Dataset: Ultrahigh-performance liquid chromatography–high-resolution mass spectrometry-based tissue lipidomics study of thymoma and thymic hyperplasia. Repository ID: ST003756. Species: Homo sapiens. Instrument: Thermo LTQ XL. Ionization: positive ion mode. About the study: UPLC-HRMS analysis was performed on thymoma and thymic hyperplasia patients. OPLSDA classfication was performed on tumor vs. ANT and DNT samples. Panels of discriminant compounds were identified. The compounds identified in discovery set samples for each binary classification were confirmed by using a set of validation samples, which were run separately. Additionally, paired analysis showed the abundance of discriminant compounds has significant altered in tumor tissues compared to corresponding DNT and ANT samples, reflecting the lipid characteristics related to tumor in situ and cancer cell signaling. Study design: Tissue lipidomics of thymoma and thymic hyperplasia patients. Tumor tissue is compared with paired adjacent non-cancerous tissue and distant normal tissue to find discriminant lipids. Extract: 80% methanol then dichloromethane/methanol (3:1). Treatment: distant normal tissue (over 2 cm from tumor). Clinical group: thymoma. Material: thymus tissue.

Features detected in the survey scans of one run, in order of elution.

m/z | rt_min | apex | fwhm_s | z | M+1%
813.744 | 13.75 | 5.3e4 | 6 | 1 | 40
883.646 | 13.75 | 4.6e4 | 15 | 1 | 47
813.791 | 13.75 | 2.0e4 | 14 | 1 | 61
851.637 | 13.75 | 2.0e4 | 16 | 1 | 41
198.253 | 13.75 | 1.8e4 | 13 | - | -
813.559 | 13.75 | 1.7e4 | 8 | - | -
813.825 | 13.75 | 1.6e4 | 16 | 1 | 76
813.542 | 13.75 | 1.5e4 | 14 | 3 | 77
832.655 | 13.75 | 1.3e4 | 11 | 2 | 123
897.635 | 13.76 | 1.8e4 | 14 | - | -
815.720 | 13.76 | 1.7e4 | 15 | - | -
203.424 | 13.78 | 2.1e4 | 38 | - | -
732.591 | 13.80 | 1.8e4 | 12 | 1 | 38
825.658 | 13.80 | 1.7e4 | 11 | - | -
338.329 | 13.80 | 1.3e4 | 6 | - | -
813.455 | 13.80 | 1.1e4 | 9 | 2 | 71
203.675 | 13.80 | 1.1e4 | 23 | - | -
836.667 | 13.81 | 5.6e4 | 14 | 1 | 25
813.619 | 13.81 | 5.5e4 | 12 | - | -
813.763 | 13.81 | 3.9e4 | 10 | - | -
813.482 | 13.81 | 1.2e4 | 14 | - | -
813.434 | 13.81 | 9.9e3 | 11 | 3 | 204
814.655 | 13.83 | 6.0e4 | 16 | - | -
813.568 | 13.83 | 2.3e4 | 14 | - | -
813.800 | 13.83 | 2.0e4 | 13 | - | -
814.568 | 13.83 | 2.0e4 | 8 | - | -
816.667 | 13.83 | 1.5e4 | 6 | - | -
838.629 | 13.83 | 9.5e3 | 34 | - | -
200.121 | 13.84 | 1.3e4 | 11 | - | -
756.590 | 13.87 | 5.5e4 | 21 | 1 | 41
818.651 | 13.87 | 3.5e4 | 29 | 1 | 27
832.603 | 13.87 | 9.8e3 | 22 | - | -
787.622 | 13.89 | 1.9e4 | 3 | - | -
594.581 | 13.89 | 1.4e4 | 12 | - | -
787.739 | 13.89 | 9.9e3 | 14 | - | -
813.662 | 13.91 | 7.5e4 | 24 | - | -
787.697 | 13.91 | 4.2e4 | 14 | 1 | 50
892.676 | 13.91 | 3.3e4 | 13 | 1 | 53
790.650 | 13.91 | 1.4e4 | 7 | - | -
818.667 | 13.91 | 1.0e4 | 13 | - | -
826.676 | 13.92 | 5.3e4 | 8 | 1 | 39
384.335 | 13.92 | 2.4e4 | 16 | - | -
198.249 | 13.92 | 1.9e4 | 13 | - | -
946.716 | 13.92 | 1.1e4 | 11 | 1 | 56
338.332 | 13.92 | 1.1e4 | 10 | - | -
842.661 | 13.94 | 8.6e4 | 32 | - | -
809.650 | 13.95 | 2.7e4 | 12 | 1 | 46
857.629 | 13.95 | 1.6e4 | 11 | 1 | 43
788.552 | 13.95 | 1.3e4 | 10 | - | -
787.623 | 13.97 | 2.6e4 | 9 | - | -
668.594 | 13.97 | 2.1e4 | 11 | 1 | 57
200.119 | 13.97 | 1.5e4 | 12 | - | -
628.601 | 13.97 | 1.3e4 | 15 | - | -
790.580 | 13.97 | 1.0e4 | 10 | - | -
787.725 | 13.98 | 1.5e4 | 11 | - | -
787.613 | 13.98 | 1.3e4 | 11 | - | -
691.670 | 14.00 | 2.8e4 | 12 | 1 | 45
767.687 | 14.01 | 4.9e4 | 80 | - | -
787.642 | 14.01 | 2.6e4 | 7 | - | -
1029.950 | 14.01 | 1.4e4 | 11 | 1 | 68
812.673 | 14.03 | 1.6e4 | 49 | - | -
788.717 | 14.03 | 9.7e3 | 13 | - | -
826.665 | 14.05 | 2.3e4 | 13 | 1 | 49
642.579 | 14.05 | 1.2e4 | 11 | 1 | 48
665.654 | 14.05 | 1.2e4 | 7 | 1 | 43
866.660 | 14.06 | 2.9e4 | 12 | 1 | 37
816.666 | 14.06 | 1.7e4 | 7 | - | -
814.749 | 14.06 | 1.3e4 | 17 | - | -
384.322 | 14.06 | 1.2e4 | 21 | - | -
602.584 | 14.06 | 1.1e4 | 16 | 1 | 40
664.587 | 14.08 | 5.6e4 | 9 | 1 | 38
813.620 | 14.08 | 2.6e4 | 16 | 1 | 80
813.603 | 14.08 | 1.4e4 | 21 | - | -
200.117 | 14.11 | 1.3e4 | 39 | - | -
813.558 | 14.11 | 1.1e4 | 21 | - | -
768.690 | 14.12 | 2.6e4 | 54 | - | -
816.710 | 14.12 | 1.6e4 | 6 | - | -
813.652 | 14.14 | 6.2e4 | 9 | - | -
814.802 | 14.14 | 9.6e3 | 18 | - | -
826.674 | 14.15 | 1.8e4 | 7 | - | -
825.659 | 14.15 | 9.7e3 | 14 | - | -
758.568 | 14.17 | 1.0e4 | 41 | 1 | 61
814.654 | 14.19 | 3.6e4 | 16 | - | -
198.250 | 14.19 | 1.8e4 | 7 | - | -
815.561 | 14.19 | 1.4e4 | 60 | - | -
200.115 | 14.19 | 1.3e4 | 13 | - | -
868.677 | 14.20 | 4.6e4 | 12 | 1 | 49
843.664 | 14.20 | 3.9e4 | 32 | 1 | 27
384.336 | 14.20 | 2.8e4 | 23 | 1 | 24
815.635 | 14.20 | 1.3e4 | 7 | - | -
800.617 | 14.23 | 9.5e4 | 8 | 1 | 40
782.606 | 14.23 | 4.5e4 | 15 | 1 | 41
814.658 | 14.23 | 2.6e4 | 7 | - | -
832.661 | 14.23 | 2.6e4 | 8 | 1 | 57
680.581 | 14.25 | 3.9e4 | 8 | 1 | 47
572.441 | 14.25 | 1.3e4 | 57 | - | -
384.364 | 14.25 | 1.2e4 | 19 | - | -
841.576 | 14.26 | 1.1e4 | 62 | - | -
850.630 | 14.26 | 1.0e4 | 10 | - | -
902.697 | 14.28 | 1.5e4 | 14 | 1 | 65
816.720 | 14.30 | 2.3e4 | 5 | - | -
675.675 | 14.30 | 2.3e4 | 21 | 1 | 48
792.677 | 14.30 | 1.0e4 | 12 | - | -
813.756 | 14.30 | 9.5e3 | 12 | - | -
824.614 | 14.31 | 3.0e4 | 8 | 1 | 47
198.253 | 14.31 | 1.7e4 | 5 | - | -
592.601 | 14.31 | 1.1e4 | 7 | 1 | 55
784.666 | 14.33 | 5.2e4 | 8 | 1 | 39
792.565 | 14.33 | 3.0e4 | 58 | 1 | 30
706.597 | 14.33 | 1.1e4 | 15 | - | -
815.735 | 14.34 | 1.1e4 | 8 | - | -
189.102 | 14.36 | 5.7e4 | 144 | - | -
690.602 | 14.36 | 1.6e4 | 8 | 1 | 46
858.634 | 14.36 | 1.0e4 | 18 | 1 | 62
818.589 | 14.37 | 4.8e4 | 66 | - | -
876.682 | 14.37 | 3.5e4 | 13 | 1 | 59
814.633 | 14.37 | 1.3e4 | 19 | - | -
895.696 | 14.39 | 1.2e4 | 12 | - | -
200.119 | 14.39 | 1.1e4 | 7 | - | -
816.573 | 14.41 | 1.4e4 | 54 | 1 | 59
832.239 | 14.42 | 7.6e4 | 7 | 1 | 70
766.655 | 14.42 | 1.5e4 | 24 | - | -
792.669 | 14.42 | 1.2e4 | 29 | - | -
789.685 | 14.44 | 6.4e4 | 4 | 1 | 44
814.559 | 14.44 | 2.9e4 | 67 | - | -
872.635 | 14.44 | 2.2e4 | 13 | 1 | 56
894.692 | 14.44 | 1.7e4 | 10 | - | -
830.661 | 14.44 | 1.2e4 | 18 | 1 | 54
850.665 | 14.45 | 1.4e4 | 8 | 1 | 43
819.592 | 14.47 | 2.7e4 | 54 | - | -
813.721 | 14.47 | 2.0e4 | 5 | - | -
598.576 | 14.47 | 1.7e4 | 32 | - | -
801.713 | 14.47 | 1.6e4 | 10 | - | -
780.634 | 14.47 | 1.6e4 | 36 | - | -
385.359 | 14.47 | 9.5e3 | 39 | - | -
788.544 | 14.48 | 1.6e4 | 61 | 1 | 50
823.664 | 14.48 | 1.2e4 | 9 | - | -
845.607 | 14.50 | 1.7e4 | 57 | - | -
338.331 | 14.50 | 1.3e4 | 40 | - | -
868.603 | 14.50 | 9.5e3 | 18 | - | -
904.758 | 14.53 | 5.5e4 | 9 | 1 | 51
619.526 | 14.53 | 1.2e4 | 16 | - | -
752.639 | 14.53 | 1.2e4 | 32 | - | -
803.671 | 14.55 | 3.5e4 | 17 | - | -
776.652 | 14.55 | 3.3e4 | 9 | 1 | 53
198.255 | 14.55 | 1.7e4 | 10 | - | -
909.712 | 14.55 | 1.4e4 | 10 | 1 | 71
801.626 | 14.55 | 1.3e4 | 7 | - | -
338.325 | 14.55 | 1.1e4 | 8 | - | -
930.774 | 14.56 | 2.6e4 | 16 | 1 | 56
828.684 | 14.58 | 8.0e4 | 17 | 1 | 44
614.571 | 14.58 | 2.6e4 | 19 | - | -
852.684 | 14.60 | 1.1e5 | 9 | 1 | 54
422.303 | 14.60 | 6.8e4 | 267 | - | -
904.714 | 14.60 | 3.3e4 | 12 | 1 | 79
804.672 | 14.60 | 1.0e4 | 9 | - | -
645.541 | 14.61 | 1.7e4 | 7 | 1 | 59
668.618 | 14.61 | 1.7e4 | 7 | 1 | 39
666.602 | 14.61 | 1.3e4 | 12 | - | -
661.515 | 14.61 | 1.2e4 | 7 | - | -
826.629 | 14.61 | 1.1e4 | 8 | - | -
384.368 | 14.63 | 1.3e4 | 62 | - | -
738.623 | 14.63 | 9.4e3 | 41 | - | -
384.369 | 14.63 | 9.3e3 | 21 | - | -
758.606 | 14.64 | 1.0e5 | 9 | 1 | 40
250.956 | 14.64 | 4.1e4 | 107 | - | -
384.327 | 14.64 | 1.1e4 | 11 | - | -
808.621 | 14.66 | 8.9e4 | 7 | 1 | 37
844.604 | 14.66 | 3.5e4 | 73 | - | -
677.691 | 14.66 | 3.4e4 | 7 | 1 | 44
1015.970 | 14.66 | 1.0e4 | 8 | 1 | 91
812.541 | 14.69 | 1.9e4 | 44 | - | -
651.675 | 14.71 | 4.6e4 | 6 | 1 | 41
709.514 | 14.71 | 2.5e4 | 41 | - | -
989.957 | 14.71 | 1.9e4 | 8 | 1 | 68
798.681 | 14.71 | 1.6e4 | 8 | - | -
628.599 | 14.71 | 1.2e4 | 5 | 1 | 40
830.688 | 14.72 | 1.1e4 | 20 | - | -
810.637 | 14.74 | 3.6e4 | 9 | 1 | 52
708.511 | 14.75 | 5.5e4 | 38 | - | -
656.581 | 14.75 | 2.4e4 | 21 | - | -
384.338 | 14.77 | 2.3e4 | 6 | - | -
663.452 | 14.77 | 1.8e4 | 28 | 1 | 46
920.708 | 14.77 | 1.6e4 | 10 | 1 | 64
693.686 | 14.79 | 7.4e4 | 12 | 1 | 49
870.693 | 14.79 | 4.8e4 | 17 | 1 | 50
670.610 | 14.79 | 4.5e4 | 13 | - | -
630.617 | 14.79 | 2.9e4 | 14 | 1 | 42
784.620 | 14.79 | 2.8e4 | 17 | 1 | 50
818.662 | 14.79 | 1.5e4 | 9 | 1 | 52
230.176 | 14.79 | 1.1e4 | 14 | - | -
844.678 | 14.80 | 8.4e4 | 12 | 1 | 47
681.483 | 14.80 | 4.4e4 | 42 | 1 | 21
880.714 | 14.80 | 3.9e4 | 10 | 1 | 60
1032.970 | 14.80 | 1.4e4 | 14 | 1 | 52
1053.948 | 14.80 | 1.4e4 | 13 | - | -
860.635 | 14.80 | 1.4e4 | 11 | 1 | 45
772.273 | 14.80 | 1.2e4 | 15 | - | -
974.748 | 14.80 | 1.1e4 | 8 | 1 | 66
657.585 | 14.80 | 9.8e3 | 23 | - | -
816.734 | 14.82 | 2.3e4 | 9 | - | -
198.251 | 14.82 | 1.8e4 | 26 | - | -
815.644 | 14.82 | 1.5e4 | 6 | - | -
686.582 | 14.82 | 9.3e3 | 12 | 1 | 64
837.680 | 14.83 | 4.7e4 | 10 | 1 | 70
894.693 | 14.83 | 3.9e4 | 9 | 1 | 59
622.613 | 14.83 | 3.6e4 | 7 | 1 | 36
671.612 | 14.83 | 1.8e4 | 13 | 1 | 28
953.648 | 14.83 | 9.5e3 | 6 | - | -
885.662 | 14.85 | 2.8e4 | 8 | 1 | 58
223.149 | 14.85 | 1.4e4 | 61 | - | -
764.639 | 14.85 | 1.3e4 | 56 | - | -
203.928 | 14.85 | 1.1e4 | 9 | - | -
682.597 | 14.86 | 5.2e4 | 8 | 1 | 40
816.668 | 14.86 | 2.2e4 | 8 | - | -
1031.966 | 14.86 | 1.9e4 | 14 | - | -
200.118 | 14.86 | 1.3e4 | 10 | - | -
708.613 | 14.88 | 5.7e4 | 8 | 1 | 44
815.668 | 14.88 | 4.3e4 | 11 | 1 | 50
384.335 | 14.88 | 2.5e4 | 17 | 1 | 34
736.644 | 14.88 | 1.7e4 | 9 | 1 | 42
815.767 | 14.88 | 1.1e4 | 8 | 1 | 63
815.661 | 14.90 | 2.9e4 | 8 | 1 | 74
896.709 | 14.90 | 1.7e4 | 19 | 1 | 50
384.371 | 14.90 | 1.2e4 | 25 | - | -
780.670 | 14.90 | 9.8e3 | 39 | - | -
734.628 | 14.91 | 2.0e4 | 17 | - | -
828.645 | 14.93 | 1.4e4 | 15 | 1 | 58
933.792 | 14.93 | 1.3e4 | 59 | - | -
200.121 | 14.93 | 1.1e4 | 15 | - | -
198.247 | 14.94 | 1.5e4 | 11 | - | -
338.333 | 14.94 | 1.3e4 | 9 | - | -
906.775 | 14.96 | 4.6e4 | 14 | 1 | 63
802.632 | 14.97 | 8.7e4 | 7 | 1 | 44
812.697 | 14.97 | 3.9e4 | 7 | - | -
934.805 | 14.97 | 2.1e4 | 37 | - | -
911.729 | 14.97 | 1.8e4 | 10 | 1 | 54
852.646 | 14.97 | 1.5e4 | 6 | 1 | 47
662.643 | 14.97 | 1.3e4 | 8 | 1 | 61
932.790 | 14.99 | 2.6e4 | 35 | - | -
906.257 | 14.99 | 1.2e4 | 11 | 1 | 89
620.634 | 15.01 | 9.0e4 | 7 | 1 | 39
860.732 | 15.01 | 1.8e4 | 23 | 1 | 65
794.686 | 15.02 | 1.4e4 | 12 | - | -
830.717 | 15.04 | 4.3e4 | 8 | 1 | 34
205.075 | 15.04 | 1.7e4 | 114 | - | -
200.115 | 15.04 | 1.1e4 | 5 | - | -
874.652 | 15.07 | 5.9e4 | 11 | 1 | 46
200.117 | 15.07 | 1.0e4 | 15 | - | -
429.417 | 15.09 | 1.2e4 | 34 | - | -
407.332 | 15.10 | 4.7e4 | 134 | - | -
906.729 | 15.13 | 1.6e4 | 20 | 1 | 70
836.732 | 15.13 | 1.0e4 | 33 | - | -
830.700 | 15.15 | 5.5e4 | 14 | 1 | 42
856.715 | 15.15 | 5.4e4 | 15 | 1 | 53
786.658 | 15.15 | 1.2e4 | 22 | - | -
880.715 | 15.17 | 6.1e4 | 8 | 1 | 47
384.336 | 15.17 | 2.3e4 | 21 | - | -
908.790 | 15.17 | 1.7e4 | 14 | 1 | 53
804.683 | 15.17 | 1.1e4 | 13 | 1 | 63
912.763 | 15.18 | 2.3e4 | 31 | 1 | 51
812.652 | 15.20 | 2.0e4 | 7 | 1 | 45
273.254 | 15.20 | 1.1e4 | 76 | - | -
886.748 | 15.22 | 2.8e4 | 34 | 1 | 52
760.643 | 15.22 | 1.6e4 | 23 | 1 | 62
836.652 | 15.22 | 1.5e4 | 8 | 1 | 50
642.602 | 15.23 | 3.4e4 | 25 | 1 | 36
679.707 | 15.26 | 1.8e4 | 9 | 1 | 54
685.616 | 15.26 | 1.3e4 | 24 | - | -
940.794 | 15.28 | 1.2e4 | 32 | - | -
200.117 | 15.28 | 9.7e3 | 7 | - | -
384.337 | 15.30 | 2.8e4 | 25 | 1 | 26
684.612 | 15.31 | 3.4e4 | 17 | - | -
436.341 | 15.31 | 2.5e4 | 74 | - | -
122.096 | 15.31 | 1.7e4 | 135 | - | -
429.393 | 15.31 | 1.3e4 | 6 | - | -
311.014 | 15.33 | 7.7e4 | 119 | - | -
710.628 | 15.33 | 5.9e4 | 9 | 1 | 43
764.676 | 15.33 | 4.8e4 | 8 | 1 | 36
872.709 | 15.33 | 3.9e4 | 11 | 1 | 51
846.291 | 15.33 | 1.7e4 | 15 | 1 | 79
198.250 | 15.33 | 1.5e4 | 16 | - | -
922.724 | 15.33 | 1.2e4 | 11 | 1 | 69
846.692 | 15.33 | 1.1e4 | 12 | 1 | 56
200.118 | 15.33 | 1.1e4 | 8 | - | -
741.599 | 15.33 | 1.0e4 | 7 | - | -
862.748 | 15.34 | 2.8e4 | 37 | 1 | 56
251.144 | 15.34 | 2.1e4 | 64 | - | -
647.557 | 15.34 | 1.1e4 | 38 | - | -
806.687 | 15.36 | 9.4e3 | 10 | - | -
650.644 | 15.38 | 1.7e4 | 8 | 1 | 47
843.730 | 15.39 | 4.0e4 | 14 | 1 | 41
898.723 | 15.39 | 1.1e4 | 19 | 1 | 77
888.765 | 15.43 | 8.4e4 | 33 | 1 | 60
916.796 | 15.43 | 7.9e4 | 28 | - | -
788.676 | 15.43 | 5.3e4 | 15 | 1 | 44
914.779 | 15.43 | 4.1e4 | 35 | 1 | 60
893.718 | 15.43 | 1.6e4 | 16 | - | -
865.767 | 15.43 | 1.6e4 | 52 | - | -
943.814 | 15.43 | 1.3e4 | 34 | - | -
830.662 | 15.44 | 2.0e4 | 9 | 1 | 65
864.764 | 15.47 | 3.5e4 | 43 | - | -
137.045 | 15.47 | 1.7e4 | 7 | - | -
102.091 | 15.49 | 8.3e4 | 386 | 1 | 3
814.690 | 15.49 | 5.2e4 | 14 | - | -
917.798 | 15.49 | 3.9e4 | 37 | - | -
790.690 | 15.49 | 3.4e4 | 15 | - | -
184.170 | 15.49 | 2.9e4 | 69 | - | -
762.660 | 15.51 | 1.1e5 | 12 | 1 | 34
842.722 | 15.51 | 1.8e4 | 12 | - | -
114.066 | 15.52 | 2.7e4 | 75 | - | -
750.659 | 15.52 | 1.1e4 | 15 | 1 | 67
945.829 | 15.52 | 1.0e4 | 47 | 1 | 27
200.120 | 15.52 | 9.3e3 | 32 | - | -
384.335 | 15.56 | 2.0e4 | 32 | 1 | 31
895.734 | 15.56 | 1.7e4 | 35 | 1 | 50
942.810 | 15.57 | 1.8e4 | 22 | - | -
198.251 | 15.57 | 1.3e4 | 15 | - | -
130.086 | 15.57 | 1.1e4 | 16 | - | -
858.731 | 15.64 | 9.4e3 | 17 | - | -
892.738 | 15.65 | 5.7e4 | 11 | 1 | 54
170.066 | 15.65 | 4.9e4 | 124 | - | -
840.706 | 15.65 | 2.7e4 | 13 | - | -
104.106 | 15.65 | 2.5e4 | 62 | - | -
113.107 | 15.65 | 2.3e4 | 96 | - | -
920.310 | 15.65 | 2.0e4 | 15 | - | -
130.159 | 15.65 | 2.0e4 | 73 | - | -
485.467 | 15.65 | 1.9e4 | 54 | - | -
922.308 | 15.65 | 1.3e4 | 16 | 1 | 56
429.392 | 15.67 | 1.2e4 | 20 | - | -
712.644 | 15.69 | 4.2e4 | 11 | 1 | 41
866.780 | 15.69 | 1.8e4 | 20 | 1 | 52
920.768 | 15.69 | 1.8e4 | 10 | 1 | 67
766.691 | 15.70 | 3.2e4 | 9 | 1 | 64
897.750 | 15.70 | 1.2e4 | 12 | - | -
200.117 | 15.70 | 9.6e3 | 14 | - | -
743.614 | 15.70 | 9.5e3 | 6 | 1 | 49
918.811 | 15.73 | 6.7e4 | 29 | - | -
892.796 | 15.73 | 6.4e4 | 19 | 1 | 51
921.310 | 15.73 | 1.4e4 | 14 | - | -
792.707 | 15.75 | 9.5e4 | 8 | 1 | 40
866.721 | 15.75 | 2.1e4 | 20 | 1 | 69
769.630 | 15.75 | 2.0e4 | 11 | 1 | 50
785.603 | 15.75 | 1.2e4 | 12 | 1 | 62
946.842 | 15.75 | 1.1e4 | 34 | - | -
800.747 | 15.75 | 9.9e3 | 15 | - | -
819.725 | 15.77 | 3.1e4 | 14 | - | -
429.416 | 15.77 | 1.4e4 | 43 | - | -
443.419 | 15.78 | 1.8e4 | 69 | - | -
795.644 | 15.78 | 1.5e4 | 12 | - | -
811.618 | 15.78 | 1.1e4 | 11 | 1 | 72
821.660 | 15.80 | 2.5e4 | 8 | 1 | 54
837.636 | 15.80 | 2.0e4 | 8 | 1 | 52
116.143 | 15.82 | 6.8e4 | 79 | - | -
944.826 | 15.82 | 1.5e4 | 42 | - | -
894.796 | 15.82 | 1.0e4 | 21 | - | -
919.814 | 15.83 | 3.8e4 | 22 | - | -
115.123 | 15.83 | 1.4e4 | 49 | - | -
427.389 | 15.88 | 1.7e4 | 103 | - | -
847.677 | 15.88 | 1.4e4 | 14 | 1 | 64
863.650 | 15.88 | 1.1e4 | 14 | 1 | 64
384.357 | 15.90 | 2.7e4 | 8 | 1 | 32
752.675 | 15.91 | 1.9e4 | 20 | 1 | 39
880.718 | 15.93 | 9.8e4 | 16 | 1 | 51
908.747 | 15.93 | 2.6e4 | 13 | 1 | 53
818.707 | 15.93 | 1.3e4 | 9 | - | -
918.753 | 15.95 | 2.2e4 | 18 | 1 | 66
102.533 | 15.95 | 9.7e3 | 6 | - | -
886.747 | 15.95 | 9.3e3 | 10 | 1 | 43
899.708 | 15.96 | 4.4e4 | 10 | 1 | 62
915.682 | 15.96 | 4.2e4 | 11 | 1 | 59
944.768 | 15.96 | 2.7e4 | 10 | 1 | 62
994.327 | 15.96 | 1.9e4 | 13 | 1 | 86
776.747 | 15.96 | 1.4e4 | 12 | 1 | 73
847.821 | 15.98 | 2.6e4 | 8 | 1 | 46
457.435 | 15.98 | 2.5e4 | 65 | - | -
873.693 | 15.98 | 2.1e4 | 13 | 1 | 50
802.764 | 15.99 | 8.7e4 | 7 | 1 | 44
831.725 | 15.99 | 9.6e3 | 17 | - | -
889.666 | 16.01 | 1.6e4 | 15 | - | -
384.323 | 16.01 | 9.9e3 | 29 | - | -
384.338 | 16.03 | 2.0e4 | 6 | - | -
200.121 | 16.03 | 9.7e3 | 15 | - | -
429.392 | 16.03 | 9.6e3 | 22 | - | -
427.390 | 16.03 | 9.4e3 | 6 | - | -
778.690 | 16.04 | 2.4e4 | 21 | - | -
795.726 | 16.07 | 3.1e4 | 9 | 1 | 26
771.646 | 16.07 | 1.2e4 | 8 | 1 | 52
740.676 | 16.11 | 6.6e4 | 9 | 1 | 39
856.737 | 16.11 | 2.7e4 | 13 | 1 | 50
797.662 | 16.11 | 2.2e4 | 7 | 1 | 61
813.636 | 16.11 | 2.0e4 | 8 | 1 | 48
925.723 | 16.11 | 9.6e3 | 6 | 1 | 58
823.677 | 16.12 | 3.6e4 | 8 | 1 | 49
839.652 | 16.12 | 3.1e4 | 8 | 1 | 59
804.706 | 16.12 | 1.9e4 | 22 | 1 | 51
894.809 | 16.12 | 1.6e4 | 16 | - | -
921.829 | 16.12 | 1.4e4 | 43 | - | -
102.309 | 16.12 | 1.2e4 | 5 | - | -
779.694 | 16.12 | 1.0e4 | 22 | - | -
